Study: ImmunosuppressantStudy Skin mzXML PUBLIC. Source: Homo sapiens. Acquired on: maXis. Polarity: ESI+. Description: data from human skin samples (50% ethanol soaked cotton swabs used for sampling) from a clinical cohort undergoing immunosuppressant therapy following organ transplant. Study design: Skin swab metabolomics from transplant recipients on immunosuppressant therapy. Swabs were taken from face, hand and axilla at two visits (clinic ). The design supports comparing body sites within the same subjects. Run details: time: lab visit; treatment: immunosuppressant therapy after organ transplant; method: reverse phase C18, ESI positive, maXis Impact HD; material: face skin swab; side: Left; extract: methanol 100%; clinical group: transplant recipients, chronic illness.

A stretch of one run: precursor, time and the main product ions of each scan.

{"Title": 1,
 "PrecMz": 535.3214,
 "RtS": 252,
 "peak_mz": [161.0992, 181.0471, 419.2376, 435.2326, 477.2564, 477.2823, 517.3106, 532.2987, 533.3049, 535.3232],
 "i": [15, 15, 12, 12, 11, 15, 12, 9, 29, 100]}

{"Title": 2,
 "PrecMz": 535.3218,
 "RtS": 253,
 "peak_mz": [137.0611, 167.0661, 209.1147, 309.1667, 327.1240, 419.2395, 477.2486, 533.2669, 533.3060, 535.3199],
 "i": [8, 10, 7, 9, 9, 10, 7, 19, 29, 100]}

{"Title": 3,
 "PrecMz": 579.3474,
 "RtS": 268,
 "peak_mz": [191.1041, 267.1378, 268.1599, 319.1575, 437.2463, 461.2460, 463.2691, 521.3152, 577.3402, 579.3475],
 "i": [14, 14, 19, 14, 15, 13, 13, 15, 37, 100]}

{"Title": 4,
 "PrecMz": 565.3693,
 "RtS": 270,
 "peak_mz": [123.0824, 165.0901, 177.0558, 195.0986, 209.1207, 233.1208, 349.1527, 507.3111, 563.3546, 565.3705],
 "i": [11, 10, 14, 10, 10, 12, 13, 10, 79, 100]}

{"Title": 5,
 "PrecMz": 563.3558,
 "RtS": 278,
 "peak_mz": [97.0639, 125.0990, 129.0527, 177.0569, 189.1119, 259.1638, 265.1399, 346.2090, 561.3209, 563.3602],
 "i": [10, 13, 10, 10, 12, 11, 15, 10, 18, 100]}

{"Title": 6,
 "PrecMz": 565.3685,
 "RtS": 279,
 "peak_mz": [145.0268, 177.0519, 219.0983, 251.1241, 295.1510, 319.1910, 371.1443, 563.3007, 563.3698, 565.3698],
 "i": [14, 14, 16, 23, 9, 10, 19, 15, 100, 75]}

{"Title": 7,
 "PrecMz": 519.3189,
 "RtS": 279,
 "peak_mz": [123.0522, 123.0827, 125.0990, 177.0542, 189.1116, 259.1287, 501.3048, 503.3288, 517.3016, 519.3260],
 "i": [13, 16, 13, 12, 13, 13, 21, 16, 33, 100]}

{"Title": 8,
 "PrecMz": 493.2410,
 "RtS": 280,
 "peak_mz": [135.0792, 149.0934, 163.1129, 171.1005, 249.1112, 267.1168, 283.1525, 305.1342, 491.2969, 493.2394],
 "i": [11, 10, 11, 13, 44, 12, 11, 37, 11, 100]}

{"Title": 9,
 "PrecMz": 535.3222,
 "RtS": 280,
 "peak_mz": [137.0558, 177.0524, 393.2281, 419.2404, 433.2560, 435.2172, 477.2794, 478.2858, 533.3048, 535.3214],
 "i": [14, 16, 26, 22, 18, 14, 35, 17, 49, 100]}

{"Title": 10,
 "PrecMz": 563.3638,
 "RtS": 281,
 "peak_mz": [137.0941, 147.1109, 149.0966, 235.1698, 276.1392, 277.1859, 371.1546, 447.2679, 561.3321, 563.3676],
 "i": [8, 8, 8, 7, 7, 8, 9, 11, 27, 100]}

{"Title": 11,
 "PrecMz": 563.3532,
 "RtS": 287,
 "peak_mz": [159.1140, 189.1137, 227.1307, 267.1590, 341.1981, 447.2702, 448.2747, 505.3084, 561.3479, 563.3539],
 "i": [13, 13, 15, 14, 14, 32, 13, 15, 37, 100]}

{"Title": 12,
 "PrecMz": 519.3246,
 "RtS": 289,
 "peak_mz": [173.0910, 193.1244, 292.2484, 293.1401, 313.1306, 363.2129, 403.2395, 516.2707, 517.3027, 519.3242],
 "i": [18, 11, 12, 14, 15, 18, 14, 11, 25, 100]}

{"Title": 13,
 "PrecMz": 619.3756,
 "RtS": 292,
 "peak_mz": [189.1103, 227.1301, 353.9565, 415.9685, 455.9849, 477.9900, 540.0065, 558.0203, 617.3608, 619.3795],
 "i": [19, 26, 29, 29, 29, 52, 100, 41, 44, 70]}

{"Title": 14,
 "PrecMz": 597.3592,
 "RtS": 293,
 "peak_mz": [109.0663, 227.1262, 376.2166, 409.1808, 423.1960, 439.1851, 579.3521, 595.2708, 595.3414, 597.3588],
 "i": [8, 12, 7, 12, 8, 7, 9, 7, 13, 100]}

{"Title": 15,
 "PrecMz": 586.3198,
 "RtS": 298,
 "peak_mz": [125.0944, 193.0868, 197.0819, 227.1264, 395.2025, 396.2071, 409.2190, 423.1978, 583.3069, 584.3096],
 "i": [28, 19, 19, 58, 40, 21, 28, 28, 100, 76]}

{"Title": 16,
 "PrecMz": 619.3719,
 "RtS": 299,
 "peak_mz": [189.1112, 227.1248, 245.1387, 455.9847, 475.9902, 477.9923, 540.0069, 558.0198, 617.3694, 619.3781],
 "i": [35, 27, 39, 38, 31, 38, 100, 51, 31, 29]}

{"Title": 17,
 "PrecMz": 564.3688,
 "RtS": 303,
 "peak_mz": [121.0992, 125.0957, 133.1026, 217.1456, 387.2371, 403.2523, 505.3142, 561.3120, 561.3472, 564.3660],
 "i": [29, 75, 45, 31, 31, 44, 31, 29, 38, 100]}

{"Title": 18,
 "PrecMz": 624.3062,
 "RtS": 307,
 "peak_mz": [209.0811, 211.0918, 393.9686, 435.1949, 437.2150, 477.9906, 540.0046, 558.0201, 622.0276, 624.3101],
 "i": [6, 4, 5, 5, 7, 9, 15, 6, 100, 7]}

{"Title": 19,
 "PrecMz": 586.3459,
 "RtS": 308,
 "peak_mz": [125.0960, 171.1033, 189.1101, 213.1107, 227.1276, 245.1415, 383.2049, 401.2186, 415.2303, 571.3101],
 "i": [25, 15, 26, 21, 100, 20, 18, 25, 14, 16]}

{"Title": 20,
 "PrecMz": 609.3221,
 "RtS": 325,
 "peak_mz": [209.1151, 227.1287, 387.2340, 402.2302, 421.2218, 423.1974, 435.2297, 606.4146, 607.3136, 609.3235],
 "i": [38, 29, 16, 16, 24, 17, 42, 17, 49, 100]}

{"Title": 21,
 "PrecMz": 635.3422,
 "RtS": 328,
 "peak_mz": [189.1148, 227.1271, 249.1101, 409.2161, 415.2256, 447.2344, 448.2389, 475.2303, 633.3617, 635.3403],
 "i": [6, 13, 26, 14, 6, 16, 11, 14, 25, 100]}

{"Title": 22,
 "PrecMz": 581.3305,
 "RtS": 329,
 "peak_mz": [107.0851, 109.1009, 147.1161, 205.1189, 227.1282, 371.2407, 393.2179, 439.2319, 579.3556, 581.3327],
 "i": [13, 25, 15, 17, 15, 20, 15, 15, 34, 100]}

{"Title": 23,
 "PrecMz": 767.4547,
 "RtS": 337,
 "peak_mz": [184.0718, 227.1249, 243.1368, 353.2342, 437.2113, 579.3521, 764.4191, 765.3160, 765.4379, 767.4539],
 "i": [5, 13, 7, 12, 13, 12, 6, 6, 16, 100]}

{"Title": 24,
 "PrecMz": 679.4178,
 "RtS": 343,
 "peak_mz": [125.0950, 163.1140, 184.0707, 244.1780, 267.1182, 320.1899, 491.3171, 677.3477, 677.4095, 679.4150],
 "i": [8, 7, 18, 11, 7, 7, 8, 20, 13, 100]}

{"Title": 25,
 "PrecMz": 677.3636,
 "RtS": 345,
 "peak_mz": [107.0880, 125.0581, 184.0746, 215.0659, 227.1239, 249.1118, 515.3199, 675.3229, 675.4022, 677.3719],
 "i": [8, 9, 9, 9, 13, 10, 9, 10, 13, 100]}

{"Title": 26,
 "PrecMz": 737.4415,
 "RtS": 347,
 "peak_mz": [155.1079, 159.1141, 227.1235, 309.1685, 351.2128, 409.2231, 433.3058, 549.3425, 735.4392, 737.4415],
 "i": [9, 10, 8, 10, 8, 20, 8, 8, 27, 100]}

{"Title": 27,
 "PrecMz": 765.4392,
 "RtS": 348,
 "peak_mz": [105.0710, 189.1111, 227.1284, 228.1292, 351.2143, 387.2533, 437.2145, 577.3320, 763.4424, 765.4360],
 "i": [6, 6, 10, 6, 7, 5, 11, 15, 21, 100]}

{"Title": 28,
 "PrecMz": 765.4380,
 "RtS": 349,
 "peak_mz": [125.0977, 189.1123, 195.1001, 211.0968, 227.1250, 245.1382, 437.2097, 577.3307, 763.4211, 765.4402],
 "i": [12, 15, 9, 10, 24, 11, 20, 26, 27, 100]}

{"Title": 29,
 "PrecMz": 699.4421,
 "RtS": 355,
 "peak_mz": [107.0861, 153.0883, 172.1049, 217.1387, 227.1279, 228.1326, 275.2008, 511.3364, 697.3991, 699.4420],
 "i": [5, 5, 5, 4, 9, 4, 4, 4, 6, 100]}

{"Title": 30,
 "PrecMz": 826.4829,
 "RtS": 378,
 "peak_mz": [125.0965, 189.1121, 227.1264, 228.1326, 245.1381, 246.1410, 313.2721, 314.2762, 483.3672, 484.3703],
 "i": [6, 28, 66, 16, 100, 12, 72, 13, 45, 23]}

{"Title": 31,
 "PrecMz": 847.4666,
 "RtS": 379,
 "peak_mz": [105.0689, 184.0700, 227.1259, 245.1354, 283.0285, 313.2740, 361.1967, 592.2350, 659.3629, 847.4639],
 "i": [8, 10, 13, 8, 7, 10, 7, 9, 8, 100]}

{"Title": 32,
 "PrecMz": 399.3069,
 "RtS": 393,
 "peak_mz": [122.0996, 152.9772, 165.1206, 234.1843, 259.1060, 283.2617, 297.2939, 301.2582, 397.2855, 399.3072],
 "i": [4, 4, 4, 5, 5, 11, 5, 5, 5, 100]}

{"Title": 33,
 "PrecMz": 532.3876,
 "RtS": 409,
 "peak_mz": [121.0852, 133.1026, 157.1042, 185.1255, 191.1834, 205.1968, 235.1307, 345.2094, 529.3472, 532.3885],
 "i": [13, 27, 16, 17, 19, 20, 14, 13, 14, 100]}

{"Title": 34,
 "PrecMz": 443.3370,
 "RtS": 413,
 "peak_mz": [97.0656, 117.0715, 121.1039, 191.1058, 203.1848, 241.1069, 309.2789, 326.2980, 441.2261, 443.3337],
 "i": [10, 12, 12, 11, 11, 10, 15, 10, 13, 100]}

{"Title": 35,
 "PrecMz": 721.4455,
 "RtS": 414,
 "peak_mz": [135.1159, 184.0715, 211.0930, 351.2043, 393.2230, 423.1927, 535.3602, 718.4261, 719.4336, 721.4545],
 "i": [13, 17, 16, 20, 13, 17, 18, 15, 75, 100]}

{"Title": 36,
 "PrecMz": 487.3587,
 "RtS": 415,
 "peak_mz": [95.0734, 145.0953, 166.0969, 178.0793, 199.1091, 217.0474, 269.2560, 363.2658, 485.1088, 487.3602],
 "i": [3, 3, 3, 3, 3, 3, 4, 3, 3, 100]}

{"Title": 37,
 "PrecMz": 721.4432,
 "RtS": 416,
 "peak_mz": [125.0960, 184.0735, 193.1236, 227.1269, 303.1861, 363.1758, 423.1940, 718.4194, 719.4346, 721.4467],
 "i": [11, 11, 14, 12, 10, 12, 13, 18, 44, 100]}

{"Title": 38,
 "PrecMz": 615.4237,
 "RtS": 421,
 "peak_mz": [130.1205, 203.0332, 211.1443, 227.1313, 283.1458, 291.1595, 317.1722, 445.3016, 613.4212, 615.4232],
 "i": [7, 7, 9, 8, 8, 7, 8, 7, 8, 100]}

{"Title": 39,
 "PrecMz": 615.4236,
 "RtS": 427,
 "peak_mz": [165.0875, 189.1124, 213.1661, 227.1646, 307.1864, 317.1745, 453.3433, 577.3929, 613.3834, 615.4207],
 "i": [11, 7, 6, 6, 8, 13, 7, 7, 9, 100]}

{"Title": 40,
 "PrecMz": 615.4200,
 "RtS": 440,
 "peak_mz": [125.0596, 145.1002, 203.0525, 317.1718, 318.1760, 319.1865, 612.4066, 612.9271, 613.4020, 615.4227],
 "i": [17, 15, 20, 60, 52, 22, 14, 14, 19, 100]}

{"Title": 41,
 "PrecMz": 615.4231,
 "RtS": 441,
 "peak_mz": [195.1128, 203.0542, 317.1717, 318.1743, 319.1855, 320.1892, 327.2199, 612.9216, 613.4105, 615.4265],
 "i": [11, 16, 100, 23, 11, 11, 11, 12, 24, 47]}

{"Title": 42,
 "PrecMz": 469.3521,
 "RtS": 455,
 "peak_mz": [95.0863, 111.0791, 111.1098, 121.0677, 123.0800, 161.0947, 175.0993, 358.2433, 467.5325, 469.3565],
 "i": [64, 60, 54, 59, 59, 57, 56, 57, 57, 100]}

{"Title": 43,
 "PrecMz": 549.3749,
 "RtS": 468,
 "peak_mz": [107.0851, 132.0998, 163.0723, 205.1199, 209.0770, 211.0920, 243.1586, 263.1664, 547.3605, 549.3748],
 "i": [3, 3, 3, 5, 5, 4, 3, 3, 8, 100]}

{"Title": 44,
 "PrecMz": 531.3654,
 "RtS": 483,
 "peak_mz": [109.1002, 111.0826, 129.0709, 147.0558, 155.0708, 161.1352, 179.1075, 249.1098, 529.3823, 531.3652],
 "i": [8, 9, 11, 8, 7, 7, 9, 8, 7, 100]}

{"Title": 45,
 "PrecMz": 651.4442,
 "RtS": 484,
 "peak_mz": [211.0960, 395.2051, 477.3617, 478.3517, 483.3693, 491.3303, 505.3516, 506.3628, 649.4336, 651.4453],
 "i": [16, 17, 11, 7, 7, 13, 10, 7, 20, 100]}

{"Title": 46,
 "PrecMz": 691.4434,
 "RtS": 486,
 "peak_mz": [209.0788, 211.0954, 227.1276, 265.1424, 435.2005, 437.2197, 483.3683, 505.3497, 689.4579, 691.4460],
 "i": [25, 26, 62, 15, 25, 21, 31, 54, 61, 100]}

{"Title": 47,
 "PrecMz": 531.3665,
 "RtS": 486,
 "peak_mz": [95.0853, 101.0482, 107.0840, 149.0280, 195.1088, 196.1142, 221.1038, 249.1103, 507.3387, 531.3661],
 "i": [4, 5, 4, 4, 4, 5, 5, 8, 5, 100]}

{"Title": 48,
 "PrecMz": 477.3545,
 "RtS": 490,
 "peak_mz": [82.0752, 99.1115, 121.1025, 127.1098, 153.0929, 223.1328, 363.1784, 398.3166, 419.2888, 477.3532],
 "i": [4, 4, 4, 4, 4, 4, 4, 4, 4, 100]}

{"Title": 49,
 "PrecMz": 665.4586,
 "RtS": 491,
 "peak_mz": [184.0719, 211.0925, 409.2191, 477.3539, 495.2651, 505.3491, 551.3279, 607.3856, 663.4714, 665.4580],
 "i": [7, 8, 15, 12, 13, 8, 8, 5, 10, 100]}

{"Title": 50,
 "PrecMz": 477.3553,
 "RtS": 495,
 "peak_mz": [123.0805, 148.1223, 151.0743, 161.1224, 186.0939, 238.9503, 310.3460, 418.3112, 475.3456, 477.3533],
 "i": [4, 3, 3, 3, 3, 4, 3, 3, 4, 100]}

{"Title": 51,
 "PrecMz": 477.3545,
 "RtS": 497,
 "peak_mz": [111.0807, 157.1035, 158.9714, 169.0851, 206.0507, 249.0688, 305.1250, 362.1953, 475.3357, 477.3546],
 "i": [3, 3, 4, 4, 4, 6, 4, 10, 7, 100]}

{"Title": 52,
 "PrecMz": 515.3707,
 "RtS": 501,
 "peak_mz": [109.0651, 145.1024, 151.0732, 163.1103, 193.0859, 233.1151, 234.1180, 261.1460, 262.1512, 513.4136],
 "i": [5, 5, 11, 6, 5, 22, 8, 100, 10, 6]}

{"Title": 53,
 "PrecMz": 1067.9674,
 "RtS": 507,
 "peak_mz": [89.0612, 119.0527, 133.0860, 145.0691, 147.0467, 163.0781, 177.1117, 207.1044, 233.1193, 251.1318],
 "i": [29, 63, 100, 27, 65, 55, 35, 78, 31, 40]}

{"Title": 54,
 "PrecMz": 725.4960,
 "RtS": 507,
 "peak_mz": [87.0447, 123.0810, 127.0765, 151.1113, 183.0990, 401.2275, 411.3590, 475.2866, 722.4943, 723.4885],
 "i": [94, 48, 62, 49, 49, 90, 53, 70, 53, 100]}

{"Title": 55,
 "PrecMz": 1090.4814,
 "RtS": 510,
 "peak_mz": [89.0604, 119.0529, 133.0852, 147.0458, 163.0786, 177.1138, 189.0936, 207.1053, 239.0951, 251.1345],
 "i": [31, 53, 100, 42, 41, 40, 26, 54, 21, 29]}

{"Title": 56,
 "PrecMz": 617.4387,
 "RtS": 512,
 "peak_mz": [261.1462, 289.1746, 291.1937, 313.2652, 333.1657, 361.1983, 363.2145, 540.0082, 615.4212, 617.4385],
 "i": [10, 8, 8, 7, 29, 17, 7, 7, 34, 100]}

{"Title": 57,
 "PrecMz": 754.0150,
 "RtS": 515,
 "peak_mz": [87.0429, 125.0617, 174.1356, 203.1263, 211.0951, 265.1969, 321.2029, 750.5108, 751.5300, 751.9717],
 "i": [100, 48, 52, 81, 46, 45, 46, 57, 65, 46]}

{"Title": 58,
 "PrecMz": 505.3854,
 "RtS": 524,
 "peak_mz": [83.0505, 111.0446, 125.0994, 163.1146, 167.0891, 189.1215, 365.1662, 458.2789, 503.2837, 505.3862],
 "i": [3, 4, 4, 7, 4, 4, 4, 4, 4, 100]}

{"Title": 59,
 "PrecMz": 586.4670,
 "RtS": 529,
 "peak_mz": [111.0862, 119.0862, 301.1418, 301.1828, 303.1924, 305.1783, 317.1727, 318.1740, 331.2188, 586.4737],
 "i": [17, 21, 15, 13, 12, 12, 100, 20, 18, 12]}

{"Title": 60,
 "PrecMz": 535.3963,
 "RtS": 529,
 "peak_mz": [275.1638, 277.1590, 280.2645, 281.2920, 282.2784, 283.2801, 298.2731, 532.3689, 533.3692, 535.3967],
 "i": [5, 5, 11, 7, 19, 11, 7, 13, 6, 100]}
